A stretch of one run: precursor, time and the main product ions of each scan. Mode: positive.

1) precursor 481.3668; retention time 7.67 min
481.369 999
479.352 249
478.390 155
168.135 116
479.396 95
479.267 89
478.337 79
229.136 72
463.357 69
179.104 67
247.243 61
443.381 59
197.081 56
237.149 55
296.266 55
276.176 52
181.065 51
277.191 50
329.245 50
156.104 49
123.083 48
197.117 47
299.259 45
221.094 44
254.013 44
245.151 42
261.180 42
109.098 42
95.090 41
228.151 41
273.152 41
281.236 41
443.352 41
293.213 40
201.115 39
370.236 39

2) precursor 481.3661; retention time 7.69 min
479.394 999
478.390 827
196.134 248
197.135 136
481.359 115
463.362 61
168.137 59
213.150 57
479.266 46
166.124 42
178.117 39
461.343 39
165.092 37
213.120 36
125.096 35
465.357 34
179.121 31
227.129 31
185.112 30
127.083 30
197.106 30
163.150 29
479.219 29
229.170 28
461.385 27
464.366 26
442.343 24
215.152 24
245.157 24
150.136 22
179.101 22
123.124 22
202.094 22
463.262 22
167.045 22
463.306 21

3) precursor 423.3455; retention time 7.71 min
180.988 999
421.249 381
421.308 352
321.243 343
421.280 299
421.353 257
405.334 239
391.327 207
237.047 204
265.186 204
421.178 201
257.030 198
235.159 195
195.095 192
239.139 192
384.307 192
180.963 180
285.168 180
137.086 174
281.247 174
95.044 171
202.131 168
179.117 163
307.136 163
165.102 157
181.999 157
194.107 157
280.202 157
305.224 157
229.183 154
251.189 154
327.260 154
408.342 154
134.089 151
201.103 148
258.161 148

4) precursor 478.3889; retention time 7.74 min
478.385 999
196.127 203
195.139 91
353.339 75
309.280 72
213.077 71
475.368 64
217.119 61
476.318 60
163.109 59
475.332 59
110.060 55
97.069 52
190.116 50
136.112 48
425.335 48
175.151 47
111.077 45
475.275 44
97.099 43
251.096 43
207.088 42
180.972 42
195.081 42
224.152 42
364.286 41
199.129 40
217.205 40
232.179 40
261.222 40
275.293 40
325.155 39
339.259 39
421.156 39
436.296 38
445.283 38

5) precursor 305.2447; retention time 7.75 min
305.240 999
89.023 232
147.099 170
289.244 164
237.191 160
277.174 160
91.053 157
131.082 150
153.076 140
155.101 140
172.122 136
303.294 130
145.074 95
208.805 65

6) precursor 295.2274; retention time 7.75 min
277.219 999
277.196 736
293.201 413
95.091 399
189.120 361
99.073 330
107.089 278
189.094 274
191.081 260
163.108 257
179.142 257
137.125 253
233.205 246
123.119 243
279.217 243
135.139 236
183.137 236
124.121 232
125.084 225
177.129 222
173.100 208
279.235 208
113.095 205
93.074 198
189.144 194
165.154 184
100.070 180
111.085 173
179.120 173
133.101 170
233.242 170
131.079 166
147.111 163
241.206 163
279.144 163
156.139 160

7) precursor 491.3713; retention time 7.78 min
277.204 999
179.145 816
278.219 356
149.066 296
199.150 245
295.219 216
489.283 213
309.284 172
151.100 168
202.145 164
249.223 162
109.071 158
310.293 156
274.241 151
161.133 147
185.146 147
279.221 147
209.072 137
321.275 133
197.145 131
164.120 130
175.105 130
177.119 128
209.206 128
163.081 126
131.087 124
95.054 122
182.106 122
261.233 122
259.204 120
489.355 120
100.092 118
166.058 118
241.191 118
231.208 116
293.216 110

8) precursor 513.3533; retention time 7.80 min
513.354 999
511.317 161
510.381 79
511.283 77
229.137 61
277.215 45
477.395 44
256.258 43
339.255 42
223.135 38
227.127 37
493.357 37
351.229 34
187.147 33
326.241 33
190.168 32
213.123 31
224.182 31
496.365 31
245.234 31
419.364 31
135.121 29
224.103 29
233.080 29
201.169 29
181.123 28
191.147 28
227.160 28
94.983 27
209.107 27
334.173 27
261.183 27
395.342 27
83.085 26
237.140 26
239.178 26

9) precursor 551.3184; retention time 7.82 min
551.319 999
549.370 384
449.252 82
265.247 57
211.094 56
477.251 46
421.185 39
95.085 34
531.406 32
439.174 30
495.263 30
549.457 30
283.263 26
548.457 22
375.182 19
458.392 19
451.244 19
109.101 18
267.075 18
284.246 17
549.233 17
293.148 15
339.278 15
532.391 15
253.147 14
295.238 14
548.346 14
163.069 14
234.141 13
258.172 13
241.220 13
253.234 13
457.349 13
207.151 13
323.266 12
548.312 12

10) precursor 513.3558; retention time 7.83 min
513.354 999
511.349 114
163.078 93
493.369 93
451.346 68
411.314 67
495.414 61
297.205 52
192.122 51
109.094 50
161.135 50
492.407 50
229.156 48
189.103 47
296.228 46
450.380 46
495.287 45
511.390 45
164.112 45
190.125 45
188.148 44
260.207 44
275.177 44
381.098 44
165.127 43
181.150 43
235.172 43
477.384 42
216.102 41
239.061 41
436.333 41
89.037 40
253.074 40
302.250 40
85.106 39
391.371 39

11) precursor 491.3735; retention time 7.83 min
491.378 999
277.212 583
489.357 380
143.107 374
207.098 374
489.333 303
221.159 268
179.143 255
190.161 245
99.082 232
231.210 222
385.259 222
163.141 219
217.134 219
215.156 216
192.183 213
125.100 210
159.114 210
191.171 210
249.195 210
403.253 210
447.309 210
164.116 206
195.109 206
210.158 206
356.280 206
151.109 200
189.163 200
263.230 200
95.091 197
180.060 197
193.094 187
336.344 187
379.193 187
121.105 184
175.110 184

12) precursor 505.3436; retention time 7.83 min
505.348 999
503.346 204
195.094 113
213.150 103
283.150 81
241.187 71
159.079 69
390.315 65
123.105 64
487.333 64
502.360 64
151.110 63
222.128 59
319.226 57
123.085 55
321.289 55
91.058 54
177.148 54
230.138 54
346.293 53
207.101 50
211.137 50
263.227 50
333.247 50
288.232 48
472.229 47
488.392 47
277.230 45
389.273 45
187.093 45
197.118 45
231.173 45
479.381 45
214.171 44
118.078 42
238.849 42

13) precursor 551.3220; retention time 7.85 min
551.317 999
549.375 685
548.337 107
549.284 92
265.251 72
267.147 68
267.119 65
451.267 63
421.171 62
279.226 61
173.124 56
531.387 55
211.098 55
185.129 50
258.137 48
268.266 48
536.420 46
250.145 45
196.099 45
123.115 44
229.098 44
211.141 41
270.176 41
343.215 41
207.107 39
142.095 38
337.110 38
235.137 37
267.261 37
293.217 37
443.245 37
533.362 37
399.274 36
252.230 36
253.221 35
280.165 35

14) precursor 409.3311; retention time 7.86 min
409.333 999
279.196 516
265.176 488
165.090 479
177.091 434
391.313 416
85.103 409
151.077 392
307.226 361
233.149 352
247.164 307
191.105 303
237.147 289
219.139 280
127.151 277
293.214 267
179.107 227
335.253 218
261.176 216
99.118 213
321.242 207
407.276 206
181.087 204
174.148 203
209.115 201
407.329 197
195.103 183
251.140 165
205.121 160
201.131 140
373.300 134
251.163 131
252.160 124
321.183 118
105.029 116
238.201 116

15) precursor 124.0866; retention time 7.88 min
124.087 999
124.040 111

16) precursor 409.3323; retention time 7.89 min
409.326 999
391.311 529
174.148 473
407.311 373
177.094 337
229.147 323
261.190 323
407.362 300
191.108 287
165.094 242
279.198 223
293.211 211
95.088 209
364.351 209
215.139 206
179.090 203
164.078 200
373.299 195
149.128 192
265.185 189
163.073 184
127.149 181
174.116 181
279.242 178
307.226 178
275.185 175
255.165 164
155.174 159
219.137 156
248.177 156
156.144 153
156.119 150
143.143 147
209.121 147
323.307 147
365.347 147

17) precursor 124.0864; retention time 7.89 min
124.087 999
123.722 48

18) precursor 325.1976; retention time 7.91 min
325.197 999
265.253 278
283.259 127
247.244 48
167.148 40
93.067 38
125.093 37
153.136 36
199.154 35
177.166 32
85.086 32
171.121 32
143.105 30
95.089 29
178.158 29
209.167 29
142.114 28
185.140 27
151.116 27
163.148 26
183.134 26
268.280 25
197.063 25
143.145 23
167.126 23
139.107 21
181.192 21
232.148 21
200.172 21
247.119 21
108.068 21
133.099 21
210.081 21
248.223 21
284.270 21
97.101 20

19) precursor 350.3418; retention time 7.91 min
350.347 999
88.118 184
255.243 95
239.194 93
294.251 93
333.296 91
86.083 90
240.221 81
253.248 80
154.121 77
268.242 77
276.137 77
331.297 77
196.176 70
263.242 70
170.146 68
181.115 68
284.048 65
210.195 64
165.157 57
277.217 57
147.122 52
267.178 49
212.202 46
88.079 39
156.131 28
184.134 24
184.166 23
89.957 21
210.241 20

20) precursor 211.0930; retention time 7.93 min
149.061 999
105.035 169
175.096 102
193.123 91
133.051 67

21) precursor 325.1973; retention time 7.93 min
325.197 999
283.262 128
265.263 86
85.103 58
153.131 56
305.254 55
227.199 51
199.172 49
323.294 48
245.135 47
139.112 45
323.181 44
126.098 43
96.084 42
109.098 42
177.167 41
112.074 40
225.165 38
139.094 38
213.183 35
95.081 35
88.106 34
111.120 32
323.134 32
265.217 32
196.170 31
284.258 30
247.243 30
191.185 28
135.104 27
323.240 27
307.135 26
198.180 25
135.117 24
309.234 18

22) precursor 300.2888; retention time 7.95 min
298.309 999
300.286 938
226.007 185
159.127 170
256.195 146
121.101 131
111.121 126
193.119 126
171.116 105
266.246 95
241.178 63
297.921 58

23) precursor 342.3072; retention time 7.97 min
265.253 999
163.069 381
247.240 324
266.258 308
323.295 255
121.099 107
342.310 103
340.061 97
324.299 90
95.085 80
323.250 75
284.266 71
135.115 71
247.190 71
283.271 66
97.101 64
165.171 59
248.255 52
143.146 50
266.221 47
163.144 44
136.123 41
109.095 41
149.117 40
108.094 40
324.258 38
115.091 38
77.062 37
149.135 37
107.088 35
111.116 32
141.159 32
98.099 31
283.228 31
162.972 30
308.257 30

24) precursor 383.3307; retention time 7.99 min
383.329 999
367.342 221
247.245 182
159.122 145
95.084 135
213.164 135
226.150 101
207.202 98
165.170 95
133.100 91
228.148 88
330.285 85
338.345 84
381.271 84
190.157 81
91.043 80
359.186 78
101.040 74
170.110 74
150.101 73
315.243 73
205.203 70
151.070 68
241.189 67
219.202 66
242.185 66
228.180 64
231.134 64
253.162 64
159.104 63
367.252 60
271.214 59
109.106 56
140.108 53
176.107 53
193.159 53

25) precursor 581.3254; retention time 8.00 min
581.331 999
282.207 374
223.017 302
579.442 299
561.445 285
264.203 275
295.264 271
281.127 244
509.271 244
159.121 237
86.095 233
383.372 233
480.266 230
579.351 220
338.256 213
95.044 209
198.115 209
207.135 209
284.202 206
299.206 203
148.118 199
280.142 199
493.220 199
564.416 199
203.123 196
565.474 196
225.115 192
235.958 192
263.228 189
126.097 185
192.996 185
441.313 185
139.110 182
319.022 182
219.196 179
438.273 179

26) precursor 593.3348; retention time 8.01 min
537.262 999
591.356 865
590.465 839
277.212 785
172.105 677
590.431 670
278.216 657
591.427 650
335.221 637
121.102 610
240.187 610
293.217 590
295.238 577
297.223 537
315.197 516
573.429 503
295.209 496
437.198 476
296.255 469
107.081 449
297.243 449
391.299 443
163.112 429
189.110 429
409.352 429
280.236 422
490.278 422
362.279 416
296.191 409
370.162 409
439.336 409
521.287 402
111.109 396
267.169 396
145.086 389
253.259 389

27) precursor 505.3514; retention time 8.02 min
505.350 999
361.278 192
107.088 92
97.081 88
179.107 87
293.131 82
503.354 82
95.073 81
249.079 81
391.264 78
240.280 75
251.103 69
373.313 69
238.936 67
332.270 66
437.349 66
180.155 63
216.163 62
177.135 61
335.263 60
378.289 60
171.091 59
307.263 59
207.099 56
445.182 56
112.087 55
243.194 53
294.194 52
295.222 50
227.122 48
145.101 46
239.175 46
503.419 46
216.142 43
295.158 42
502.332 42

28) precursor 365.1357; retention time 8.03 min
365.137 999
363.286 127
277.213 83
179.143 48
243.090 48
278.215 47
159.117 34
95.081 32
177.110 31
241.204 30
313.262 29
151.146 29
147.110 28
189.109 28
111.112 27
195.128 27
83.078 26
275.759 26
207.218 24
338.331 22
139.153 22
233.220 22
235.165 22
163.138 21
179.177 21
191.181 21
139.070 20
273.158 20
299.262 20
299.279 20
121.100 17
203.177 17
175.150 17
187.121 16
211.156 16
219.214 15

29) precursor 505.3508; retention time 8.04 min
505.348 999
179.138 340
304.230 306
295.218 248
361.271 246
195.136 235
205.187 204
213.154 201
223.115 180
131.086 167
300.291 162
503.402 157
185.124 146
489.242 146
137.096 144
175.125 141
337.233 139
361.204 136
109.098 133
159.087 133
196.201 133
209.108 133
502.222 133
265.141 125
243.063 120
390.300 120
459.413 120
271.261 118
195.101 115
223.174 115
445.336 112
461.326 112
278.205 110
373.184 110
235.100 105
317.235 105

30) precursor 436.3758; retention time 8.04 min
436.378 999
154.123 614
418.375 412
419.370 173
418.300 155
152.109 150
155.132 136
417.338 128
419.334 127
156.131 106
229.197 105
174.144 103
295.201 101
135.085 98
154.071 93
96.048 92
185.124 92
167.069 87
261.148 84
177.128 81
247.247 81
328.281 81
157.125 79
239.146 79
173.104 78
420.336 78
158.116 76
142.126 74
157.098 73
434.332 71
179.146 70
227.112 70
275.164 70
287.232 68
178.133 67
283.217 65

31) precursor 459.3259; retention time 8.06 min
459.327 999
167.071 73
303.227 54
257.166 47
439.341 44
289.233 43
108.085 42
97.104 41
397.292 38
282.301 37
329.170 37
184.128 36
255.200 34
175.147 34
203.158 34
420.377 33
267.212 32
279.217 31
424.350 30
442.387 30
109.105 28
339.272 28
351.287 28
441.368 28
167.174 25
289.215 25
330.251 24
416.345 24
133.097 22
211.166 22
332.247 21
421.340 21
444.702 21
457.363 21
119.092 21
443.377 20

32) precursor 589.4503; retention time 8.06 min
277.218 999
587.433 628
295.214 593
257.020 510
189.106 484
279.227 484
587.399 469
291.185 461
277.172 412
290.207 403
308.230 400
278.222 389
291.227 386
272.203 380
293.206 325
177.128 317
259.182 273
195.138 265
295.188 265
489.350 265
179.143 262
93.075 230
231.174 230
378.247 230
349.155 227
109.101 222
262.216 222
307.222 219
587.365 219
125.103 216
135.083 216
292.223 213
317.207 213
393.273 210
163.149 207
275.201 207

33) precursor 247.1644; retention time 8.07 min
124.090 999
247.163 646
124.061 72
125.926 52

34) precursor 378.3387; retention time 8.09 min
378.337 999
252.189 214
338.278 214
307.229 188
163.069 178
195.117 175
252.119 172
112.036 169
247.191 159
356.084 159
213.142 146
269.226 146
305.231 146
295.228 143
247.007 140
172.002 123
265.203 104

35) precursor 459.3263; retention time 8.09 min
457.374 999
439.361 920
457.302 631
457.333 559
107.092 552
291.255 546
228.187 539
163.107 506
143.038 401
297.246 401
146.103 395
124.123 388
333.312 361
149.102 348
151.137 342
411.379 342
233.007 335
443.365 329
199.127 322
276.238 315
181.085 296
289.092 296
274.226 289
419.343 289
441.289 289
204.197 276
316.214 276
143.078 269
243.203 269
397.360 269
431.359 269
295.192 256
301.188 256
335.202 256
283.235 250
440.357 250

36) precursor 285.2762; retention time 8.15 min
285.272 999
95.082 134
125.098 104
283.267 99
129.095 98
209.190 98
267.272 88
157.123 87
207.136 87
89.063 80
141.174 77
243.240 76
159.144 74
182.163 72
265.261 71
163.136 68
125.076 66
265.239 61
103.074 44
133.101 20

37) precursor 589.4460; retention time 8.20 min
277.213 999
295.224 215
179.141 196
278.215 181
189.113 155
296.229 145
589.440 101
207.138 79
119.083 65
306.212 57
587.370 55
297.229 54
121.069 47
167.141 45
308.228 45
199.128 42
243.159 41
290.147 41
410.321 39
165.131 38
126.101 38
207.218 37
333.171 37
193.156 36
280.225 36
161.099 35
249.177 35
235.121 35
109.102 34
289.187 34
336.209 34
231.151 33
261.225 33
295.154 33
459.375 33
452.282 32

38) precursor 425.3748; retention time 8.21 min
425.373 999
407.370 766
271.250 596
423.369 534
367.172 460
109.102 448
180.991 391
237.038 386
231.217 380
345.235 380
293.109 375
95.089 369
143.074 369
391.395 369
175.111 352
423.177 352
207.166 341
205.194 335
215.164 329
329.241 324
130.885 301
217.172 301
203.173 295
245.215 295
244.197 284
408.368 284
409.352 284
189.139 278
365.326 278
225.162 272
267.253 272
123.078 267
177.158 267
219.206 267
233.199 261
351.185 261

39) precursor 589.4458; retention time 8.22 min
277.214 999
295.227 447
189.113 206
278.210 168
296.228 164
277.172 159
151.111 92
587.426 82
309.241 72
185.129 67
305.201 55
109.101 51
180.147 49
251.129 48
223.179 48
108.090 45
243.134 45
289.176 45
293.216 44
179.151 43
177.126 41
278.171 41
121.102 41
336.215 40
99.076 39
125.099 39
250.230 39
261.209 39
308.229 39
575.455 38
586.482 38
255.222 38
307.198 37
135.121 36
247.211 36
297.249 36

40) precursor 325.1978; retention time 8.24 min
325.198 999
270.230 150
269.144 95
256.267 84
257.261 74
265.241 74
129.094 70
256.246 70
289.179 56
137.142 48
271.252 48
155.109 45
241.146 45
283.259 45
269.112 38
323.304 37
213.181 27

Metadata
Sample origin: Homo sapiens
Acquired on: maXis
Preparation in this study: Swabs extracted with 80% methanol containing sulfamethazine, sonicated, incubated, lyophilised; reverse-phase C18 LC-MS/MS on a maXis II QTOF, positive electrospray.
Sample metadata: extract: 80% methanol; method: reverse phase C18, positive ESI, maXis II; clinical group: deceased; treatment: decomposition of donor body outdoors; material: skin swab
Project: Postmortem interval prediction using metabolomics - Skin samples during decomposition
